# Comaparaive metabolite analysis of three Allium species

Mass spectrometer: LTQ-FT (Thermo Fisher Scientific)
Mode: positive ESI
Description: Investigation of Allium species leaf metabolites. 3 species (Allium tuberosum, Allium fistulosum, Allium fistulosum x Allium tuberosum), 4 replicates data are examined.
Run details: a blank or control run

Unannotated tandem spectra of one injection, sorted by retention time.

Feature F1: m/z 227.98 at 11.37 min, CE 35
186.96 999
209.22 141
204.91 117
210.17 103
116.25 100
102.17 92
88.19 77
95.23 61
130.21 60
128.08 56
172.14 52
191.27 49
185.36 43
97.21 35
212.17 34
213.73 33
158.26 32

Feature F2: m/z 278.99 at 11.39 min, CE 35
237.88 999
263.00 435
204.98 376
235.04 326
260.83 319
193.16 264
237.28 188
221.01 176
149.12 137
252.95 94
255.75 86
207.11 71
233.10 71
264.01 55
204.37 48
201.13 45
236.24 43
209.09 40

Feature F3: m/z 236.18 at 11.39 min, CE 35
166.09 999
86.17 444
87.15 212
151.16 81
221.11 33

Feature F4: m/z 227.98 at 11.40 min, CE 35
186.92 999
210.14 131
205.08 83
102.14 77
88.22 75
135.14 55
144.27 52
199.37 49
212.09 46
166.09 45
182.06 43
191.11 40
209.32 39
185.24 38
195.29 34
183.97 34
130.16 32
109.24 32

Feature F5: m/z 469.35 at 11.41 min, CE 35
453.16 999
424.11 881
422.80 684
428.04 667
454.07 487
424.98 338
452.19 310
450.69 234
441.87 221
454.77 217
380.87 213
396.20 202
413.06 194
440.57 190
395.49 188
400.36 156
385.01 146
215.99 118
392.77 116
394.04 104
286.99 102
408.93 101
406.09 100
355.09 95
429.22 93
378.02 92
445.06 77
377.11 76
273.70 70
373.28 64
347.97 63
352.19 63
446.19 62
442.83 61
469.50 53
297.33 52

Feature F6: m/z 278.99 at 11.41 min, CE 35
237.80 999
262.98 275
204.88 260
235.00 222
193.08 193
260.97 161
221.03 96
255.65 83
149.16 79
207.09 55
209.05 50
252.94 49
260.31 43
263.96 41
233.15 40
236.17 36

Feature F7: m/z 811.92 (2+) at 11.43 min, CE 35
736.81 999
680.44 575
737.53 523
1165.55 213
788.39 175
723.05 166
666.25 142
789.02 132
793.66 95
1166.63 91
802.22 85
1066.52 81
1164.50 75
1222.51 72
728.08 71
681.49 63
666.89 50
1065.53 46
794.69 44
1067.44 40
995.51 39
994.52 36
1223.61 36
728.87 34
1221.50 31

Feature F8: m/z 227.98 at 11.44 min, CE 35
186.94 999
88.17 140
204.80 119
210.14 102
209.29 80
102.25 59
116.19 55
127.67 46
184.07 44
200.03 42
190.06 35
172.21 33
218.71 31

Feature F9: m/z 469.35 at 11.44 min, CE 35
452.96 999
422.92 871
453.93 726
455.02 651
424.04 482
377.06 420
235.27 406
442.15 374
439.43 344
395.01 337
438.22 330
451.00 268
428.27 238
353.18 193
399.10 190
441.49 184
308.81 176
380.85 164
343.17 162
379.03 154
402.63 130
427.56 123
382.06 113
445.70 102
396.13 99
397.12 96
424.74 90
412.78 85
457.44 81
355.30 73
449.63 73
426.48 72
324.96 64
312.22 58
366.92 57
374.75 56

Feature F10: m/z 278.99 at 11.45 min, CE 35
237.81 999
204.79 361
262.96 287
234.96 284
193.06 190
261.16 182
149.08 121
221.05 104
255.74 98
260.42 90
233.00 72
207.04 71
236.26 61
252.84 56
223.02 47
209.19 45
263.95 43
201.26 39

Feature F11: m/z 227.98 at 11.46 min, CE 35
186.91 999
210.13 174
199.96 69
102.15 53
88.17 43
207.20 41
183.94 41
204.96 40
191.33 40

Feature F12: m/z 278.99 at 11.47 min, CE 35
238.00 999
204.96 420
263.03 305
234.99 280
193.14 222
260.86 207
237.37 141
220.98 93
149.15 89
233.03 74
252.98 72
255.82 62
207.23 60
255.06 49
236.27 45
209.09 32
263.98 32
200.97 31

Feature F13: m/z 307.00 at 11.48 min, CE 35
265.85 999
261.13 70
283.73 64
289.00 53
260.16 35
278.85 31

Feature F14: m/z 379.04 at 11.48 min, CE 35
310.95 999
309.97 330

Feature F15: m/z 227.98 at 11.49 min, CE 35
186.91 999
210.08 173
88.13 91
199.58 91
165.15 73
204.96 69
211.16 48
128.10 46
223.48 42
85.07 40
116.36 40
135.03 39
102.26 37
130.20 36
143.27 33
184.01 33
209.16 32
144.33 31

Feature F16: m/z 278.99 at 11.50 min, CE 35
237.78 999
234.97 373
204.94 314
262.97 281
193.04 231
260.92 227
220.98 142
255.56 123
149.14 113
233.01 105
253.00 94
208.99 59
236.07 42
250.77 38
263.83 32
204.09 31

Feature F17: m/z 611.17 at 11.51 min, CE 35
398.28 999
449.23 985
397.28 422
448.24 378
578.26 327
450.19 173
399.23 132
195.08 129
437.27 107
366.24 99
369.25 97
436.25 71
236.11 62
196.13 55
593.38 54
579.28 53
237.21 49
365.22 41
368.23 38
367.26 36
435.23 35

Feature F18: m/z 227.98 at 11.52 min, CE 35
186.91 999
88.20 148
209.40 115
204.77 107
191.39 92
200.19 82
183.86 76
211.17 74
116.22 71
171.02 68
190.14 65
210.05 57
212.22 54
175.11 54
172.17 54
112.92 51
185.23 49
144.11 46
192.16 45
109.15 44
106.39 41
156.00 39
177.28 39
165.97 39
121.22 38
182.13 36
219.96 31

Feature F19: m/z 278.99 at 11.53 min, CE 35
237.80 999
235.05 285
262.93 257
260.78 231
204.98 219
193.01 181
149.13 118
221.09 100
236.18 54
264.11 52
206.96 51
255.32 47
232.98 46
201.08 38
253.01 38
278.92 37

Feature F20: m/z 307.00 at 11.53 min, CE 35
265.87 999
260.93 88
283.71 53
289.06 52
278.97 38
262.77 37
276.03 33

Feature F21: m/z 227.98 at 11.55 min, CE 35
187.04 999
102.12 91
204.97 77
184.06 68
210.13 61
166.11 55
193.50 35
156.05 33
121.10 32
175.30 31
199.09 31

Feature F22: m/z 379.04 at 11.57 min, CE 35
310.96 999
310.00 343

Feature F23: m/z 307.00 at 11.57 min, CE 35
265.97 999
260.97 90
283.33 71
289.07 47
262.92 42

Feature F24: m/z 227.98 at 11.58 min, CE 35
186.95 999
210.08 99
191.09 85
116.23 76
205.00 67
95.27 59
193.21 52
133.10 50
182.07 50
88.11 47
184.15 46
156.13 46
102.18 46
209.14 41
183.36 38
219.74 34
200.02 34
144.73 33
128.13 32

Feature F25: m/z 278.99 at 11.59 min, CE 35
237.82 999
263.03 306
234.97 246
193.12 195
205.00 161
261.11 139
221.00 105
233.00 91
252.96 84
149.11 63
204.33 58
207.12 57
255.87 47
255.21 41
236.23 37
264.04 37
209.16 35

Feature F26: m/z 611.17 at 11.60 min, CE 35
398.24 999
449.21 983
397.25 470
448.18 439
578.30 327
399.27 176
450.31 153
195.09 134
437.16 125
369.16 98
366.24 92
365.30 89
368.18 86
236.17 64
579.24 56
196.18 50
436.22 49
237.19 44
593.41 42
592.46 37

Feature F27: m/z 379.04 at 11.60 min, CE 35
310.96 999
309.96 336

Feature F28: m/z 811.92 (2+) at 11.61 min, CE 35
736.98 999
680.45 440
1165.52 155
788.34 127
722.83 107
666.23 96
793.72 72
789.05 67
1164.52 64
1222.62 61
802.18 58
1066.50 56
738.00 52
1166.56 50
681.53 49
728.28 45
667.07 38
723.64 38
1065.44 35

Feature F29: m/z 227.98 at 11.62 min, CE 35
186.97 999
210.00 108
200.11 64
209.19 63
204.85 58
165.27 56
102.21 54
191.10 53
172.26 50
88.11 39
215.98 32
116.27 31
192.37 31

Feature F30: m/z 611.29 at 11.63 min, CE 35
449.19 999
398.24 998
397.23 455
448.20 428
578.31 300
450.20 238
399.22 195
437.26 156
195.12 140
366.15 110
579.28 103
369.17 91
236.21 81
365.11 65
368.17 56
436.28 55
196.22 54
237.28 48
593.32 45
435.40 43
367.12 40
337.24 32
577.41 32

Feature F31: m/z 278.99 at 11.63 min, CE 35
237.84 999
262.96 301
205.09 288
235.15 223
260.89 222
193.08 166
221.13 112
149.12 109
255.45 91
204.45 76
233.07 63
253.06 57
207.13 45
209.11 36
236.29 35
264.09 32

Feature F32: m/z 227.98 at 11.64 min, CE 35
187.00 999
210.11 172
172.12 93
204.88 93
184.10 88
209.25 77
181.84 74
199.73 64
166.32 54
212.14 46
88.15 46
102.14 45
207.91 31

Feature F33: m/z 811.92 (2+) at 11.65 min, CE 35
736.80 999
680.25 505
737.52 439
788.57 260
681.07 207
723.05 189
1165.58 163
666.63 149
1164.69 90
793.71 89
802.18 88
1066.52 85
1222.61 76
1166.58 73
728.19 61
665.93 57
995.46 39
794.58 38
1065.47 38
1221.61 31
789.55 30

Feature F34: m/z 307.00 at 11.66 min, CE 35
265.91 999
283.74 61
261.08 58
275.95 34

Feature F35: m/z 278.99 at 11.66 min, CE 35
238.00 999
262.96 376
260.80 361
235.11 311
205.14 273
237.40 229
193.11 227
221.07 143
255.72 116
149.14 113
233.10 99
204.53 95
207.14 79
252.95 78
208.91 69
263.96 55
234.51 44
201.23 37
236.31 35
279.12 32

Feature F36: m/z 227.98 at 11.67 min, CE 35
186.93 999
209.97 130
102.17 117
204.87 86
209.13 80
207.28 68
200.02 66
130.07 65
212.28 65
121.16 57
109.14 57
69.19 50
182.11 43
74.33 38
139.14 37
81.15 35
164.99 35
97.04 35
144.18 35
199.14 35
110.20 33
177.38 33

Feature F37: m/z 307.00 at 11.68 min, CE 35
265.87 999
261.02 69
289.16 40
283.59 37
262.94 37
275.98 34

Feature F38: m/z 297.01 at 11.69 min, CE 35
281.04 999
250.76 366
279.00 197
255.76 138
288.22 78
287.52 58
253.17 41
225.30 41
224.07 37
273.71 36
223.06 35

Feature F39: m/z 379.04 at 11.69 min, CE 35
310.96 999
309.97 336

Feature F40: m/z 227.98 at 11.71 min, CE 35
186.95 999
210.21 154
200.11 95
204.94 82
88.30 77
182.07 75
211.07 53
209.07 50
191.07 41
121.13 40
184.11 37
195.40 36
135.19 33
185.16 32
